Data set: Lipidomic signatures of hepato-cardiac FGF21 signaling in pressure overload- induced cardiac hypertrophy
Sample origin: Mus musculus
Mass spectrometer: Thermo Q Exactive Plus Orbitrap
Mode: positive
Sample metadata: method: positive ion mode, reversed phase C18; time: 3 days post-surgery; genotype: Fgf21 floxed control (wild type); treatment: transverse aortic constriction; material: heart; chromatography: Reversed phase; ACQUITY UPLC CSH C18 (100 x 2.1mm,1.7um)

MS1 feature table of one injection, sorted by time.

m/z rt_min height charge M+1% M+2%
318.1904 7.98 1.2e5 - - -
660.4893 7.98 1.2e5 - - -
376.2322 7.98 9.3e4 - - -
762.5460 7.98 9.0e4 - - -
230.2474 7.98 8.6e4 - - -
290.1591 7.98 7.1e4 - - -
316.2111 7.98 7.0e4 - - -
224.1277 8.00 1.8e6 1 13 -
740.6034 8.00 4.9e5 1 53 -
502.3154 8.00 1.5e5 - - -
875.6429 8.00 1.4e5 - - -
516.3313 8.00 1.1e5 - - -
229.2270 8.00 8.4e4 - - -
183.0778 8.00 6.9e4 - - -
877.6649 8.02 1.1e5 - - -
866.6370 8.02 8.4e4 - - -
797.5278 8.03 9.2e5 1 30 -
780.5522 8.03 2.5e5 - - -
812.4974 8.03 1.5e5 - - -
816.6208 8.03 1.4e5 1 62 -
818.5069 8.03 1.1e5 - - -
238.2272 8.03 1.1e5 - - -
880.6552 8.03 9.2e4 1 57 -
176.1278 8.03 8.3e4 - - -
831.4597 8.03 8.1e4 - - -
330.2632 8.03 7.5e4 - - -
194.1173 8.05 5.2e5 - - -
591.5343 8.05 4.0e5 1 50 -
274.2733 8.05 2.7e5 1 25 -
368.4242 8.05 2.4e5 - - -
178.1587 8.05 1.7e5 - - -
1209.7825 8.05 1.7e5 1 64 -
617.5500 8.05 8.1e4 - - -
242.2585 8.05 8.1e4 - - -
474.2840 8.05 7.5e4 - - -
240.2429 8.07 1.6e5 - - -
864.6214 8.07 1.3e5 - - -
486.3547 8.07 1.1e5 - - -
694.4964 8.07 9.1e4 - - -
388.2685 8.07 8.9e4 - - -
362.2529 8.07 8.0e4 - - -
829.5548 8.07 6.8e4 - - -
169.1696 8.08 1.2e6 - - -
186.0578 8.08 5.2e5 - - -
424.4868 8.08 2.2e5 - - -
780.5749 8.08 2.0e5 1 50 -
195.1224 8.08 1.7e5 - - -
162.0758 8.08 1.7e5 - - -
167.1177 8.08 1.1e5 - - -
334.2216 8.08 8.7e4 - - -
406.2791 8.08 8.5e4 - - -
274.1642 8.08 7.8e4 - - -
358.2581 8.08 6.8e4 - - -
164.1431 8.10 4.2e5 - - -
805.6417 8.10 1.6e5 - - -
814.5732 8.10 1.3e5 - - -
404.2636 8.10 1.1e5 - - -
360.2373 8.10 9.7e4 - - -
844.5823 8.10 9.2e4 1 59 -
402.2843 8.10 8.8e4 - - -
840.5867 8.10 8.5e4 1 77 -
332.2060 8.10 8.1e4 - - -
390.2478 8.10 8.0e4 - - -
772.5276 8.13 4.4e5 1 43 -
800.6278 8.13 3.9e5 1 61 -
706.5405 8.13 3.3e5 1 50 -
438.3782 8.13 1.5e5 - - -
460.2683 8.13 1.1e5 - - -
286.3098 8.13 1.0e5 - - -
320.2060 8.13 9.5e4 - - -
837.6468 8.13 8.8e4 - - -
1492.1073 8.13 8.5e4 1 77 -
625.5189 8.13 7.9e4 - - -
366.2478 8.13 7.4e4 - - -
764.5573 8.15 6.5e5 1 46 -
754.5388 8.15 3.2e5 1 45 -
458.3753 8.15 2.5e5 1 25 30
719.6055 8.15 2.1e5 1 46 -
848.6136 8.15 2.0e5 - - -
153.1383 8.15 1.9e5 - - -
178.1223 8.15 1.9e5 - - -
828.5507 8.15 1.4e5 - - -
173.2010 8.15 1.4e5 - - -
210.1961 8.15 1.4e5 - - -
1484.1405 8.15 1.1e5 1 85 63
364.2321 8.15 1.1e5 - - -
352.2322 8.15 8.0e4 - - -
182.1649 8.15 7.9e4 - - -
826.6434 8.16 2.6e5 1 47 -
346.2216 8.16 1.0e5 - - -
853.6415 8.16 9.9e4 - - -
432.2949 8.16 8.9e4 - - -
446.3105 8.16 7.9e4 - - -
430.3884 8.16 7.5e4 - - -
392.2635 8.16 7.3e4 - - -
171.1853 8.18 1.1e6 1 13 -
199.1801 8.18 2.2e5 - - -
935.6841 8.18 1.3e5 1 49 -
632.5250 8.18 1.2e5 - - -
152.0704 8.18 1.1e5 - - -
348.2373 8.18 9.4e4 - - -
327.0074 8.18 8.0e4 - - -
655.5659 8.21 2.3e5 1 50 -
921.6682 8.21 1.8e5 1 59 -
879.6212 8.21 1.3e5 - - -
462.3055 8.21 8.0e4 - - -
374.3410 8.21 7.9e4 - - -
915.5954 8.21 7.7e4 - - -
788.5199 8.23 3.0e5 1 47 -
630.5534 8.23 2.7e5 - - -
830.6385 8.23 2.0e5 1 52 -
826.5730 8.23 1.8e5 1 54 -
932.6218 8.23 1.4e5 1 60 -
389.3962 8.23 1.1e5 - - -
889.5783 8.23 9.5e4 - - -
156.1381 8.23 9.4e4 - - -
378.2479 8.23 7.5e4 - - -
852.6573 8.24 4.0e5 1 61 17
798.5417 8.24 1.5e5 1 57 -
893.6354 8.24 1.1e5 1 45 -
222.1484 8.24 9.7e4 - - -
779.6139 8.25 5.2e5 1 49 -
906.6050 8.25 2.3e5 1 61 -
584.2979 8.25 1.9e5 - - -
878.6370 8.25 1.9e5 - - -
832.5635 8.25 1.8e5 - - -
180.1380 8.25 1.0e5 - - -
418.2792 8.25 8.5e4 - - -
887.6349 8.25 7.7e4 - - -
892.6539 8.28 8.8e5 1 63 16
629.5502 8.28 5.4e5 - - -
746.5100 8.28 3.4e5 - - -
856.5621 8.28 1.9e5 - - -
300.2010 8.28 1.5e5 - - -
688.5650 8.28 9.2e4 - - -
800.5587 8.31 1.7e6 1 49 19
858.5866 8.31 4.2e5 - - -
390.3099 8.31 4.0e5 - - -
674.5116 8.31 3.7e5 1 43 -
208.7704 8.33 4.5e5 - - -
862.6190 8.33 3.0e5 - - -
209.0237 8.35 4.4e5 - - -
734.6132 8.38 1.4e6 - - -
834.9285 8.38 5.5e5 - - -
502.2915 8.38 3.1e5 - - -
583.5079 8.38 2.3e5 - - -
656.5247 8.38 2.0e5 - - -
833.6043 8.39 1.0e6 - - -
833.8178 8.39 5.6e5 - - -
209.0243 8.39 4.6e5 - - -
822.6039 8.39 4.3e5 - - -
226.1195 8.41 3.3e5 - - -
833.8007 8.42 9.1e5 - - -
208.5222 8.42 4.1e5 - - -
834.8680 8.45 6.1e5 - - -
794.5620 8.47 1.9e6 1 19 -
780.5909 8.47 5.1e5 - - -
195.5451 8.47 4.4e5 - - -
730.5406 8.47 3.2e5 - - -
195.6835 8.47 1.9e5 - - -
857.5821 8.50 1.6e6 - - -
208.7707 8.50 6.4e5 - - -
893.6558 8.50 5.4e5 - - -
786.5917 8.50 3.9e5 - - -
609.5243 8.50 3.8e5 - - -
696.5768 8.54 4.0e5 - - -
1465.1646 8.54 3.2e5 - - -
790.5365 8.54 2.5e5 - - -
1484.1024 8.57 2.0e6 1 117 50
790.7736 8.57 6.2e5 1 65 -
195.5467 8.57 5.8e5 - - -
809.5880 8.57 4.6e5 - - -
574.9172 8.57 4.4e5 2 87 -
767.5765 8.57 2.8e5 - - -
1459.0911 8.57 2.8e5 - - -
195.6602 8.57 2.7e5 - - -
195.6846 8.57 2.6e5 - - -
183.7655 8.57 1.1e5 - - -
780.5529 8.60 1.7e6 1 52 -
789.7656 8.60 4.2e5 - - -
837.5456 8.60 3.1e5 - - -
185.0763 8.60 3.0e5 - - -
1478.1497 8.60 2.8e5 1 110 -
734.7874 8.60 1.4e5 - - -
432.2793 8.60 8.5e4 - - -
756.5501 8.62 1.9e6 1 44 -
605.5497 8.62 3.7e5 1 56 -
713.8322 8.62 2.2e5 3 69 -
872.5546 8.62 2.0e5 - - -
1490.1096 8.62 2.0e5 - - -
170.1729 8.62 1.9e5 - - -
878.6367 8.62 1.8e5 - - -
283.1744 8.62 1.6e5 - - -
1492.1262 8.62 7.7e4 1 122 -
772.5244 8.64 3.8e5 1 53 -
212.2117 8.64 1.9e5 - - -
778.6049 8.64 1.5e5 - - -
210.1960 8.64 1.3e5 - - -
195.1224 8.64 1.2e5 - - -
167.1176 8.64 1.2e5 - - -
682.5406 8.66 1.9e6 1 45 11
367.3073 8.66 2.9e5 - - -
856.5604 8.66 2.4e5 - - -
882.6056 8.66 2.0e5 - - -
535.8756 8.66 1.5e5 - - -
228.1954 8.66 1.3e5 - - -
512.4151 8.66 1.2e5 - - -
337.2729 8.66 1.2e5 - - -
156.1381 8.66 9.9e4 - - -
227.1749 8.66 8.2e4 - - -
199.2081 8.66 6.8e4 - - -
224.1277 8.67 1.1e6 1 19 -
169.1696 8.67 9.5e5 - - -
354.2842 8.67 2.7e5 - - -
514.5341 8.67 1.7e5 - - -
346.3098 8.67 1.4e5 - - -
230.2474 8.67 1.1e5 - - -
222.1121 8.67 1.0e5 - - -
222.1485 8.67 9.3e4 - - -
208.1328 8.67 8.8e4 - - -
199.0725 8.67 8.7e4 - - -
171.1852 8.69 8.4e5 - - -
848.6131 8.69 3.5e5 - - -
150.1274 8.69 2.4e5 - - -
199.1801 8.69 2.2e5 - - -
424.4868 8.69 2.0e5 1 33 -
152.1067 8.69 1.4e5 - - -
686.5713 8.69 1.3e5 - - -
388.2533 8.69 1.2e5 - - -
747.5715 8.69 1.2e5 - - -
270.3150 8.69 7.4e4 - - -
274.2733 8.71 2.2e5 - - -
240.2428 8.71 1.9e5 - - -
186.8511 8.71 1.7e5 - - -
396.3311 8.71 1.2e5 - - -
214.2273 8.71 1.1e5 - - -
458.4712 8.71 1.1e5 - - -
328.1959 8.71 9.1e4 - - -
186.9731 8.71 8.8e4 - - -
167.1540 8.73 1.3e6 - - -
840.5743 8.73 5.5e5 - - -
1434.0874 8.73 3.1e5 1 96 50
162.0758 8.73 1.7e5 - - -
799.5417 8.74 2.6e5 - - -
730.5751 8.74 2.1e5 - - -
1491.1809 8.74 2.0e5 1 76 -
732.5530 8.74 1.3e5 - - -
526.4310 8.74 1.3e5 - - -
542.5655 8.74 9.2e4 - - -
468.3890 8.74 8.0e4 - - -
186.9797 8.74 7.9e4 - - -
864.5745 8.76 3.4e5 - - -
484.3834 8.76 1.7e5 - - -
658.5415 8.76 1.7e5 - - -
1498.1552 8.76 1.4e5 - - -
415.2108 8.76 1.3e5 - - -
199.1919 8.76 1.2e5 - - -
186.8489 8.76 1.0e5 - - -
820.6428 8.76 9.2e4 - - -
302.1955 8.76 8.5e4 - - -
168.1016 8.76 7.8e4 - - -
758.6111 8.78 9.8e5 - - -
610.1838 8.78 3.1e5 1 48 41
199.0748 8.78 2.0e5 - - -
722.5098 8.78 1.6e5 - - -
653.1113 8.78 1.2e5 - - -
460.2815 8.78 1.2e5 - - -
165.1465 8.78 9.9e4 - - -
190.2700 8.80 8.9e5 - - -
844.0789 8.80 3.1e5 2 140 -
1483.0884 8.80 1.9e5 - - -
344.2272 8.80 1.5e5 - - -
161.1070 8.80 1.4e5 - - -
256.2628 8.80 9.6e4 - - -
176.1278 8.80 8.0e4 - - -
759.8912 8.82 3.1e5 - - -
772.0716 8.82 2.2e5 - - -
528.4099 8.82 2.0e5 - - -
362.3684 8.82 1.8e5 - - -
482.4043 8.82 1.4e5 - - -
190.5207 8.82 9.8e4 - - -
822.5995 8.83 1.1e6 1 54 -
706.5752 8.83 9.6e5 1 52 -
563.0562 8.83 3.9e5 3 112 -
841.5753 8.83 3.7e5 - - -
760.3385 8.83 2.5e5 2 93 -
1152.3664 8.83 2.5e5 - - -
163.0750 8.83 2.3e5 - - -
1169.3341 8.83 2.0e5 - - -
1457.1380 8.83 1.5e5 - - -
178.1223 8.83 1.5e5 - - -
719.5797 8.83 1.5e5 - - -
199.2091 8.83 1.0e5 - - -
286.3097 8.83 8.9e4 - - -
730.5389 8.85 1.6e6 1 54 14
171.1488 8.85 6.2e5 - - -
745.5576 8.85 2.1e5 - - -
438.3781 8.85 1.5e5 - - -
798.5987 8.87 1.4e6 1 56 16
780.5864 8.87 1.1e6 1 47 -
190.2677 8.87 4.6e5 - - -
759.8967 8.87 3.7e5 - - -
798.5394 8.87 3.1e5 - - -
760.3129 8.87 2.0e5 2 140 -
313.2729 8.87 1.5e5 - - -
290.2683 8.87 1.2e5 - - -
190.0188 8.87 1.1e5 - - -
783.6354 8.89 1.3e6 - - -
820.5850 8.89 1.2e6 1 47 -
164.1431 8.89 4.9e5 - - -
865.5775 8.89 2.6e5 - - -
789.5452 8.89 2.0e5 - - -
399.2499 8.89 1.7e5 - - -
368.4242 8.92 2.3e5 - - -
195.1224 8.92 1.9e5 - - -
183.1013 8.92 1.2e5 - - -
520.5081 8.93 1.1e6 1 45 -
818.6375 8.93 1.0e6 1 46 -
171.1852 8.93 7.5e5 - - -
761.2764 8.93 2.9e5 - - -
816.5875 8.93 2.2e5 - - -
468.3888 8.93 1.1e5 - - -
538.5188 8.95 1.6e6 1 46 8
784.6383 8.95 6.9e5 - - -
863.6348 8.95 4.1e5 1 36 -
804.6215 8.95 2.6e5 - - -
655.5651 8.95 2.0e5 - - -
169.0856 8.95 1.0e5 - - -
372.2220 8.95 1.0e5 - - -
167.1540 8.96 1.4e6 - - -
1486.1173 8.96 4.7e5 1 93 -
820.6193 8.99 2.0e6 1 49 14
795.6069 8.99 1.4e6 - - -
756.5913 8.99 3.6e5 - - -
194.0798 8.99 3.5e5 - - -
768.5530 9.02 1.5e6 1 69 16
758.5709 9.02 1.4e6 1 70 -
806.6055 9.02 1.1e6 - - -
814.5333 9.02 1.0e6 - - -
785.5900 9.02 6.5e5 - - -
651.4862 9.02 4.9e5 - - -
732.5907 9.02 4.4e5 1 57 -
804.5887 9.02 3.6e5 - - -
196.2482 9.02 2.6e5 - - -
194.0776 9.02 2.2e5 - - -
194.2013 9.02 2.0e5 - - -
196.2463 9.02 1.9e5 - - -
338.3409 9.02 1.7e5 - - -
778.5764 9.05 1.3e6 1 55 -
652.5137 9.05 8.8e5 1 55 21
198.2628 9.05 3.8e5 - - -
202.7723 9.05 2.1e5 - - -
168.1573 9.05 2.0e5 - - -
893.6727 9.07 1.9e6 1 58 -
819.6048 9.07 1.3e6 - - -
200.4960 9.07 4.9e5 - - -
202.7744 9.07 3.8e5 - - -
200.5005 9.07 3.5e5 - - -
200.6250 9.07 2.5e5 - - -
868.6514 9.09 1.3e6 1 40 -
200.3745 9.09 7.9e5 - - -
815.5366 9.09 6.3e5 - - -
200.3718 9.09 4.9e5 - - -
791.8200 9.09 4.0e5 - - -
809.8417 9.09 3.0e5 - - -
865.6416 9.09 2.5e5 - - -
200.6233 9.09 1.7e5 - - -
652.5002 9.10 7.1e5 1 36 -
200.4979 9.10 4.8e5 - - -
879.6351 9.10 3.9e5 1 71 -
653.5170 9.10 3.5e5 1 51 -
199.6158 9.10 2.4e5 - - -
199.6138 9.10 2.4e5 - - -
893.6526 9.13 3.6e5 1 60 -
796.5449 9.13 3.1e5 - - -
198.2605 9.13 2.8e5 - - -
341.3041 9.13 2.0e5 - - -
771.6096 9.14 7.6e5 - - -
907.6890 9.14 5.0e5 1 72 -
809.5871 9.14 3.4e5 - - -
651.4968 9.16 9.8e5 - - -
881.6641 9.16 5.3e5 - - -
197.3914 9.16 3.3e5 - - -
793.2898 9.16 2.7e5 - - -
197.5178 9.16 1.4e5 - - -
203.5324 9.16 1.3e5 - - -
579.5341 9.18 2.9e5 - - -
677.5514 9.18 2.3e5 - - -
846.6355 9.20 8.5e5 1 61 -
205.8610 9.20 1.1e5 - - -
790.5606 9.22 1.4e6 1 53 -
702.5436 9.22 8.6e5 1 45 -
809.6534 9.25 1.3e6 - - -
738.5439 9.25 5.9e5 1 54 -
749.7317 9.25 2.6e5 - - -
724.5286 9.25 1.6e5 - - -
195.1222 9.25 1.2e5 - - -
605.5501 9.27 2.0e6 1 42 10
776.5605 9.27 1.5e6 1 76 -
895.6744 9.27 3.8e5 - - -
